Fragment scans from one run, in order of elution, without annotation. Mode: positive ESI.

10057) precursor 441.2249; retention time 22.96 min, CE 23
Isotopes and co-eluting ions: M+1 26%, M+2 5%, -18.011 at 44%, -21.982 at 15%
53.060 2.6
59.929 2.8
176.062 2.6
221.828 2.9
228.962 4.4
252.951 2.5
341.963 3.2
433.255 3.2
441.224 100.0

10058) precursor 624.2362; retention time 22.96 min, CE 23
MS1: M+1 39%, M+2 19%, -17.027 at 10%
71.282 84.6
91.324 93.6
103.953 70.3
145.219 74.9
150.692 76.9
157.149 76.7
228.968 100.0
263.634 80.5
316.522 91.2
365.542 74.4

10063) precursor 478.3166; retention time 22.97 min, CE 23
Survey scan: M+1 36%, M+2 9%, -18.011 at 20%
51.763 95.3
53.831 100.0
79.693 94.0
84.224 98.5
90.641 85.4
99.155 86.6
104.361 95.9
194.584 90.1
252.766 90.8

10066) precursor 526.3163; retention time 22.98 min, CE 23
61.030 84.8
228.967 100.0
245.729 85.9
249.084 94.7
269.766 100.0

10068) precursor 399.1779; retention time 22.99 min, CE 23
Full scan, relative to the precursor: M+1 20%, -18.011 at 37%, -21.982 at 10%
90.977 3.0
92.960 2.0
115.038 2.1
228.967 3.3
389.141 2.1
399.178 100.0

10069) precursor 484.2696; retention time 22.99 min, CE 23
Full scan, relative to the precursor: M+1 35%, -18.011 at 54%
198.943 35.5
228.964 78.5
239.135 36.5
260.866 32.1
484.274 100.0

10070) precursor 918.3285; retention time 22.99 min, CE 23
202.089 100.0
288.698 47.9
344.382 46.6
824.664 48.6

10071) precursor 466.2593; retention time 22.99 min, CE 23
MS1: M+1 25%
54.002 100.0
55.030 71.4
145.116 72.6
155.143 76.5
254.091 81.8
264.798 76.4
272.082 81.4

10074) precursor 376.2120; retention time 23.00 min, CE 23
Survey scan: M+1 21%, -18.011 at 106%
88.978 51.1
111.061 52.1
147.094 48.2
202.089 100.0
228.964 71.9

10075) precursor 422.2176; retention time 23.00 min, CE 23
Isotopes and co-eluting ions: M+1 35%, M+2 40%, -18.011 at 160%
83.927 81.2
103.025 78.1
228.165 79.7
334.190 75.2
420.287 100.0

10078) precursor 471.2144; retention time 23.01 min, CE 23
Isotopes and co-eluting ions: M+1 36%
55.013 16.6
140.043 18.3
171.841 17.8
202.090 33.8
466.951 16.3
471.216 100.0

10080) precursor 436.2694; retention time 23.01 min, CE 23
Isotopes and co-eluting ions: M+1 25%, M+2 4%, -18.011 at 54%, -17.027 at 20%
67.551 78.1
68.440 80.6
75.539 77.5
86.252 76.9
91.703 70.9
112.642 84.0
116.811 74.7
120.563 77.1
131.645 100.0
137.397 76.6
170.846 84.3
281.712 75.2

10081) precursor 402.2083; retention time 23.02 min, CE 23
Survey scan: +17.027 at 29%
58.165 56.6
64.536 53.5
66.472 57.0
110.849 71.0
117.103 57.0
120.302 56.8
157.272 52.1
158.625 56.8
228.965 100.0

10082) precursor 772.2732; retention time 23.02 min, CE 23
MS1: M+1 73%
80.948 100.0
92.989 67.7
114.872 74.9
124.908 68.7
164.920 99.2
257.287 77.6
267.828 77.8
331.341 98.9
338.748 75.9
356.765 83.8
752.109 81.2

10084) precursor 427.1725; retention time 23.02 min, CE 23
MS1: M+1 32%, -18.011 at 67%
109.126 17.1
163.872 15.0
202.078 100.0
209.147 15.9
341.345 15.1
427.172 86.0

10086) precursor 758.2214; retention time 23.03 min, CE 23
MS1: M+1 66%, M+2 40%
149.045 9.8
153.166 5.2
167.056 12.2
202.078 26.4
203.938 5.6
221.085 17.0
225.043 9.4
239.095 13.4
281.051 30.0
295.102 12.3
299.062 100.0
341.018 9.4
355.070 41.4
359.029 31.8
415.037 42.1
429.089 54.3
503.108 51.8
758.220 6.1

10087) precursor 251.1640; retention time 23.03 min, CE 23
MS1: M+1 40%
53.047 13.6
135.081 39.4
152.077 14.8
159.917 14.2
202.078 93.4
251.164 100.0

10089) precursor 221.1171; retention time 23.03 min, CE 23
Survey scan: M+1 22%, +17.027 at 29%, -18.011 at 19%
50.935 6.0
61.020 5.6
90.977 17.9
202.078 45.0
203.084 6.8
221.117 100.0

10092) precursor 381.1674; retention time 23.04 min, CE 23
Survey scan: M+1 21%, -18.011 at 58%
71.934 4.4
113.954 4.4
115.972 4.4
125.829 4.7
202.077 27.6
262.102 4.3
381.167 100.0

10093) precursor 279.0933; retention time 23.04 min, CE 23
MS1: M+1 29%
135.860 6.6
202.078 34.7
216.956 6.4
279.093 100.0

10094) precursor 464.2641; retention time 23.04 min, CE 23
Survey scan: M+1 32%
65.997 13.5
78.993 12.5
202.078 100.0
424.699 13.4

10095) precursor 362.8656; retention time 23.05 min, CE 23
84.105 20.8
102.902 21.3
202.078 100.0
203.082 24.7
214.981 20.1
233.056 31.0
270.999 19.8

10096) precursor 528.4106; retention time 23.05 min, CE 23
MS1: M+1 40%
79.004 14.4
114.963 14.9
202.078 100.0
264.022 14.4
309.878 15.0
359.031 13.7

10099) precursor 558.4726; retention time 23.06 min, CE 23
70.033 12.5
73.005 15.3
76.875 16.0
92.937 15.6
164.921 18.2
186.147 15.1
196.803 15.5
200.939 14.4
202.078 100.0
228.970 22.5
247.786 13.9
488.143 16.3

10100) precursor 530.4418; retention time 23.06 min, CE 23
91.873 90.8
247.876 88.4
261.893 100.0
400.125 85.4

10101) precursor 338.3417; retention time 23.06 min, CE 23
100.060 23.0
202.078 100.0
203.046 19.9
211.257 20.8
338.342 37.7

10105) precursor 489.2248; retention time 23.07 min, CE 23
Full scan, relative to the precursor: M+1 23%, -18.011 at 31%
103.929 6.5
130.150 5.1
228.970 6.2
373.365 4.5
418.996 5.4
420.138 4.9
489.225 100.0

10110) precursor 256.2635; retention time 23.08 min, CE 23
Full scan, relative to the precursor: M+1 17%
170.958 0.6
256.263 100.0

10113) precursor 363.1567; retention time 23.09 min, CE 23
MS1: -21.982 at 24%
77.972 14.0
77.975 14.3
95.057 11.5
233.054 21.6
244.050 12.6
255.174 12.5
354.731 13.7
363.156 100.0

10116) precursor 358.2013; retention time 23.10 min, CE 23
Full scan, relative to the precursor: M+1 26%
116.029 100.0
144.061 98.5
314.784 94.4

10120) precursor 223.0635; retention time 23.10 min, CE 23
108.078 17.4
160.970 16.1
182.951 17.4
223.063 100.0

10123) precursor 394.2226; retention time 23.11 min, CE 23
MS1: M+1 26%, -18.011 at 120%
67.000 58.3
70.904 50.6
93.999 53.1
94.045 51.9
202.090 100.0
263.731 54.7
382.037 59.0

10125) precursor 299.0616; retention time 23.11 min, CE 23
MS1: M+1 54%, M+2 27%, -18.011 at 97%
228.970 100.0
268.291 40.0
299.062 57.8

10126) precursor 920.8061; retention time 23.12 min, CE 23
152.198 54.0
159.843 59.4
170.796 57.2
202.089 100.0
211.096 56.5
270.224 59.5
317.341 62.8
522.112 59.4
579.832 54.4
672.484 60.7
706.743 62.8

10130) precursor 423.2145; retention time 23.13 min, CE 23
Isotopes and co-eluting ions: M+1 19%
88.978 8.5
119.101 5.5
124.062 5.4
128.982 5.3
199.051 4.7
229.216 4.7
393.416 5.6
423.214 100.0

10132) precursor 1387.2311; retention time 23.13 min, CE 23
198.041 77.2
213.753 69.6
227.157 70.0
288.858 73.7
408.454 70.6
423.451 72.0
438.107 73.6
545.197 100.0
786.461 78.7
820.820 91.5
1093.236 71.0
1196.162 85.0

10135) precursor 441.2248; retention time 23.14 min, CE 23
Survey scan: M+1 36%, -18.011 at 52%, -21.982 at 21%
69.008 3.0
219.169 2.6
228.961 3.5
228.973 3.1
311.742 2.8
441.225 100.0

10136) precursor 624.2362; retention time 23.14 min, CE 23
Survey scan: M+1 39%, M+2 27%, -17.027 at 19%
132.992 100.0
134.013 92.8
172.932 91.8
189.894 85.0
193.783 89.1
213.010 89.1

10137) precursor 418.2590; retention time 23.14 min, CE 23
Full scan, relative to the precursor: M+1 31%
141.873 56.8
175.958 65.5
208.897 48.9
228.962 100.0
233.876 47.4
342.899 50.1
349.407 50.5
371.126 51.5
404.396 56.9

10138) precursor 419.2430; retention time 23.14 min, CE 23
88.978 21.4
140.379 17.9
142.809 19.3
161.901 19.4
163.697 20.4
199.353 18.9
203.085 100.0
237.332 19.2
259.626 17.4

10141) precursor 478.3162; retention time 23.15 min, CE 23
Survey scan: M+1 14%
93.885 81.6
104.940 94.0
116.010 78.2
116.107 86.2
127.942 87.7
153.933 81.2
177.937 100.0
221.243 86.6
280.722 87.5
288.047 90.1
420.426 86.8

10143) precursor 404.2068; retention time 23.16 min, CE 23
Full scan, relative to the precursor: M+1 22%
64.989 100.0
88.978 97.8
96.881 87.0
227.249 73.1
369.169 86.2

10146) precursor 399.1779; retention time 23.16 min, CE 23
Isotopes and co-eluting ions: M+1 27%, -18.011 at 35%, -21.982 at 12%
69.101 1.9
71.968 1.8
129.977 1.7
228.961 2.9
258.980 1.9
350.689 1.7
399.177 100.0

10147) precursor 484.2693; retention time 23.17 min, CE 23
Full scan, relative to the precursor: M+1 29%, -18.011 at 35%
142.852 31.0
168.045 34.5
202.089 68.3
222.282 33.7
234.003 33.5
320.905 36.5
434.696 35.5
484.275 100.0

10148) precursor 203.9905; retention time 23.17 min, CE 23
63.052 17.1
86.905 14.4
96.916 15.1
102.064 13.8
125.837 16.1
203.991 100.0

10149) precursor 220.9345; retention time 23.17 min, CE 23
74.929 18.5
90.977 100.0
95.863 22.0

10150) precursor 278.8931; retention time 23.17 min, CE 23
50.559 60.1
88.731 55.4
140.659 52.8
166.779 49.1
202.090 100.0
210.814 45.5
215.350 54.1
236.650 55.7

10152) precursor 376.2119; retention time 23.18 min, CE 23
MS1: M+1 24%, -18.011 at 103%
50.032 87.4
70.054 88.3
88.978 100.0
114.940 95.4
119.910 92.4
141.036 78.6
178.005 79.3
192.818 82.6
197.808 83.4
228.965 82.6
231.912 85.6
267.007 96.9
326.941 91.1

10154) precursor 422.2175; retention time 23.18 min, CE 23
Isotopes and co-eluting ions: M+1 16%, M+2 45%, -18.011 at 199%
63.037 77.5
150.045 79.3
228.973 100.0
356.148 82.7
418.107 75.9

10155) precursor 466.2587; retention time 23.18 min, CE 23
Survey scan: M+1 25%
71.097 16.4
125.967 17.0
127.053 16.1
165.947 22.2
176.970 17.0
186.127 15.3
187.021 16.1
203.085 100.0
210.249 15.9
228.964 23.3
277.997 17.9

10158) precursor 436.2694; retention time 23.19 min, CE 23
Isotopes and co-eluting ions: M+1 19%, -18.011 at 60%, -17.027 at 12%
62.986 50.6
76.949 46.8
95.117 42.7
106.872 45.7
228.956 48.7
228.969 100.0
241.027 54.1
270.778 54.7
315.234 49.8

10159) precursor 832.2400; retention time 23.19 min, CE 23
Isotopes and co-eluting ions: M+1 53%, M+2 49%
154.129 7.6
228.965 15.5
239.094 9.6
271.859 8.5
281.052 12.5
299.061 23.5
311.372 8.6
355.070 100.0
359.028 15.7
415.037 20.0
429.089 8.8
499.609 7.2
500.919 10.0
503.108 19.2

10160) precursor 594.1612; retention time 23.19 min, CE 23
66.926 48.7
139.073 51.9
205.803 52.2
228.964 100.0
313.055 56.0
333.886 50.0
522.174 54.6
570.475 56.0

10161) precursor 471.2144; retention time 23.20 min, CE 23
51.938 17.2
92.046 21.1
124.085 17.9
203.086 87.5
228.971 18.9
257.324 19.2
438.818 17.9
471.213 100.0

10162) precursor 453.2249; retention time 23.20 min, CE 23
63.086 23.6
202.089 45.6
293.833 25.0
453.225 100.0

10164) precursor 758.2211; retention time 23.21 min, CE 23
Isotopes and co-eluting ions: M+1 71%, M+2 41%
107.967 7.4
149.045 14.5
167.055 15.4
202.089 8.7
221.084 20.4
225.043 10.8
239.095 30.1
281.051 43.8
295.104 9.6
299.062 100.0
299.082 9.0
341.016 13.1
355.070 47.5
359.029 44.9
415.036 57.8
429.089 62.9
503.108 65.1
758.215 9.7

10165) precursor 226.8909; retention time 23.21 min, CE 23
52.969 42.9
89.997 46.0
140.067 46.9
177.135 51.9
202.090 100.0
226.891 61.1

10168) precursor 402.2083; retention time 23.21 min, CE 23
66.552 88.5
82.490 83.5
90.622 86.6
99.706 88.6
101.618 81.9
135.907 87.8
163.141 90.5
383.267 100.0

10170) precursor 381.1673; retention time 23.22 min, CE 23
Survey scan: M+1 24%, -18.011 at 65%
56.959 4.7
137.861 4.6
202.089 8.6
220.001 4.4
234.921 4.3
381.167 100.0

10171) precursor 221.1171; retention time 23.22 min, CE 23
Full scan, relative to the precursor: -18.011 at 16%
55.154 6.3
55.749 6.7
58.311 5.6
61.873 5.4
63.861 6.2
68.630 6.1
69.641 5.6
90.977 20.1
91.846 5.5
122.199 5.5
125.323 5.4
140.712 6.4
185.801 5.5
221.117 100.0

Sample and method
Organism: Homo sapiens
Acquired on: Thermo Orbitrap Exploris 240
Time: 24 hours post infection
Material: cultured fibroblast cells
Strain: HFF-hTERT fibroblasts
Treatment: HCMV infection (TB40/E-GFP)
Sample: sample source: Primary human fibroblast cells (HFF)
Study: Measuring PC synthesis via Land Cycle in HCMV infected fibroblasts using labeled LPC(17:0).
